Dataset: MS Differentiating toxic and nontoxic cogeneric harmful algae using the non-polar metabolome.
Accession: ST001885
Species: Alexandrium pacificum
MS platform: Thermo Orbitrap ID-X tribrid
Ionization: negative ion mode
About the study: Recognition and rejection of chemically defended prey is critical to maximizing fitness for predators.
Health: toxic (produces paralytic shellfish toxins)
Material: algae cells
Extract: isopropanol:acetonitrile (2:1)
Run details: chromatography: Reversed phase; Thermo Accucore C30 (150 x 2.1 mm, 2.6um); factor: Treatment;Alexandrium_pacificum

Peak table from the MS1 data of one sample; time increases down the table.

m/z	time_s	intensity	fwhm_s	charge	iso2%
634.469	171	1.6e5	4	-	-
779.604	171	1.2e5	9	-	-
824.573	171	1.0e5	4	-	-
825.472	171	9.7e4	3	-	-
650.463	171	9.6e4	2	-	-
1262.914	171	9.5e4	13	-	-
567.426	171	9.2e4	4	-	-
993.536	172	5.4e5	6	1	29
830.470	172	4.7e5	4	1	-
1962.130	172	4.6e5	4	1	101
533.459	172	3.1e5	5	1	-
931.689	172	2.5e5	4	1	-
957.559	172	2.2e5	4	1	-
877.457	172	2.0e5	7	1	-
727.455	172	1.6e5	3	-	-
683.492	172	1.5e5	3	1	-
925.463	172	1.5e5	3	-	-
590.445	172	1.5e5	3	-	-
767.475	172	1.2e5	4	-	-
868.486	172	1.2e5	3	-	-
564.507	172	1.1e5	8	-	-
696.550	172	1.1e5	5	-	-
667.526	172	9.3e4	3	-	-
1581.962	172	5.1e5	3	1	48
637.541	172	3.5e5	11	1	-
509.459	172	3.1e5	13	1	32
173.436	172	2.0e5	7	-	-
861.483	172	1.5e5	3	1	-
703.456	172	1.4e5	6	-	-
727.480	172	1.3e5	3	-	-
582.482	172	1.1e5	6	-	-
620.534	172	1.0e5	4	-	-
910.663	172	9.6e4	5	-	-
563.431	173	4.9e5	3	1	-
761.488	173	3.3e5	3	1	-
911.585	173	3.2e5	4	1	-
1037.240	173	2.9e5	3	1	-
724.501	173	1.8e5	4	1	-
672.461	173	1.6e5	3	-	-
680.511	173	1.6e5	4	1	-
711.578	173	1.1e5	6	-	-
725.557	173	1.1e5	6	-	-
654.539	173	9.8e4	9	-	-
729.451	173	9.5e4	7	-	-
680.555	173	9.5e4	20	-	-
1466.974	173	8.7e4	10	-	-
1015.564	174	5.2e5	4	1	-
911.499	174	4.5e5	4	1	-
747.484	174	4.1e5	5	1	-
723.484	174	3.7e5	7	-	-
565.520	174	2.9e5	11	-	-
591.499	174	2.6e5	7	1	-
750.477	174	2.6e5	3	1	-
796.468	174	2.3e5	4	1	-
1118.545	174	2.3e5	6	-	-
853.457	174	2.2e5	6	1	-
589.447	174	2.0e5	4	-	-
783.506	174	1.7e5	4	-	-
838.479	174	1.5e5	5	-	-
697.407	174	1.2e5	13	-	-
527.396	174	1.2e5	4	-	-
715.479	174	1.0e5	7	-	-
579.535	174	9.6e4	4	-	-
724.581	174	9.2e4	8	-	-
417.017	174	8.8e4	45	-	-
563.504	174	3.7e5	7	-	-
803.197	174	2.7e5	2	1	-
844.512	174	1.5e5	3	-	-
583.038	174	9.3e4	10	-	-
950.600	175	1.7e5	4	1	-
637.386	175	1.6e5	4	-	-
883.554	175	1.3e5	3	-	-
1139.539	175	1.3e5	8	1	-
753.425	175	1.2e5	4	-	-
680.474	175	1.1e5	4	-	-
318.982	175	9.9e4	12	-	-
368.999	175	8.6e4	16	-	-
664.451	175	1.7e5	6	-	-
724.488	175	1.5e5	5	-	-
345.104	175	1.5e5	13	-	-
1027.564	175	1.3e5	4	1	-
244.986	175	9.2e4	15	-	-
867.559	176	4.8e5	5	1	-
625.386	176	2.1e5	4	1	-
358.994	176	1.2e5	55	-	-
711.423	176	5.1e5	4	1	-
1047.552	176	2.5e5	4	1	-
787.467	176	1.2e5	3	-	-
212.911	176	1.1e5	18	-	-
419.032	176	1.0e5	34	-	-
895.591	176	9.9e4	5	-	-
959.566	176	9.0e4	3	-	-
678.435	176	9.0e4	3	-	-
629.023	176	8.5e4	15	-	-
823.569	177	3.6e5	4	1	-
778.457	177	3.3e5	5	1	-
664.479	177	2.9e5	5	1	-
481.363	177	2.4e5	4	1	-
463.416	177	1.7e5	4	-	-
1002.689	177	1.5e5	4	1	-
732.467	177	1.5e5	7	-	-
612.528	177	1.3e5	9	-	-
241.011	177	1.3e5	40	-	-
204.989	177	1.2e5	9	-	-
505.011	177	1.1e5	7	-	-
824.487	177	1.1e5	3	-	-
332.998	177	8.6e4	17	-	-
781.752	177	4.1e5	4	1	-
159.975	177	3.5e5	4	-	-
560.398	177	2.3e5	4	1	-
276.992	177	1.2e5	33	-	-
678.495	177	9.8e4	3	-	-
449.023	177	8.6e4	12	-	-
527.353	178	4.9e5	4	1	-
903.472	178	3.4e5	4	1	-
467.448	178	3.2e5	5	1	-
547.475	178	1.8e5	4	1	-
689.500	178	1.7e5	4	-	-
771.723	178	1.7e5	3	-	-
654.450	178	1.7e5	4	-	-
623.452	178	1.5e5	3	-	-
192.989	178	1.3e5	9	-	-
308.998	178	1.3e5	14	-	-
337.029	178	1.1e5	35	-	-
830.736	178	1.1e5	2	-	-
569.022	178	9.3e4	7	-	-
280.984	178	9.3e4	14	-	-
579.499	179	5.5e5	12	1	-
565.447	179	4.5e5	3	1	-
806.564	179	3.4e5	3	1	-
611.525	179	3.1e5	8	-	-
853.580	179	3.0e5	3	1	-
409.369	179	2.7e5	7	1	-
833.808	179	2.7e5	3	1	-
913.601	179	2.3e5	3	1	-
779.466	179	2.0e5	3	-	-
497.422	179	1.9e5	13	-	-
827.496	179	1.7e5	3	-	-
865.543	179	1.6e5	4	-	-
809.488	179	1.6e5	6	-	-
884.486	179	1.5e5	2	-	-
705.429	179	1.5e5	3	-	-
455.014	179	1.4e5	6	-	-
857.482	179	1.4e5	3	1	-
440.383	179	1.3e5	6	-	-
805.466	179	1.3e5	3	-	-
605.515	179	1.1e5	14	-	-
525.490	179	1.1e5	9	-	-
498.425	179	1.1e5	3	-	-
250.995	179	1.0e5	23	-	-
821.995	179	9.6e4	6	-	-
806.485	179	9.4e4	3	-	-
685.481	179	9.3e4	4	-	-
929.473	179	8.9e4	2	-	-
749.452	179	8.7e4	3	-	-
696.505	179	5.3e5	4	1	-
695.510	179	5.0e5	6	1	44
686.477	179	2.0e5	4	1	-
658.482	179	1.8e5	4	-	-
591.463	179	1.5e5	4	-	-
814.548	179	1.2e5	4	1	-
692.482	179	9.8e4	7	-	-
383.014	179	9.1e4	6	-	-
668.511	180	3.2e5	4	1	-
953.473	180	3.7e5	5	1	33
1633.992	180	2.3e5	3	1	56
897.570	181	4.3e5	8	-	-
774.503	181	2.5e5	11	1	-
828.517	181	2.4e5	4	1	-
346.177	181	1.7e5	4	-	-
589.447	181	1.4e5	3	-	-
1632.983	181	1.3e5	2	-	-
651.483	181	1.2e5	8	-	-
856.485	181	1.2e5	4	-	-
975.470	181	1.2e5	5	-	-
825.549	181	1.1e5	3	-	-
586.414	181	8.9e4	5	-	-
1005.502	181	1.7e5	4	1	-
851.495	181	1.5e5	4	1	-
1097.567	181	1.5e5	4	1	-
905.471	181	1.2e5	6	-	-
170.833	181	9.8e4	3	-	-
940.514	182	1.2e5	4	-	-
1044.603	182	1.1e5	3	1	-
665.483	182	1.0e5	11	-	-
383.353	183	4.6e5	7	1	-
967.665	183	1.6e5	4	1	-
1051.255	183	1.3e5	4	1	-
1165.233	183	1.0e5	3	-	-
811.467	183	9.5e4	4	-	-
898.573	184	2.2e5	8	1	-
846.574	184	1.8e5	5	-	-
750.514	184	1.5e5	3	1	-
395.317	184	1.5e5	3	-	-
837.585	184	1.3e5	4	-	-
398.372	184	1.1e5	12	-	-
575.467	184	9.8e4	4	-	-
797.452	184	3.7e5	4	1	-
683.474	184	1.7e5	5	1	-
832.512	184	1.1e5	4	1	-
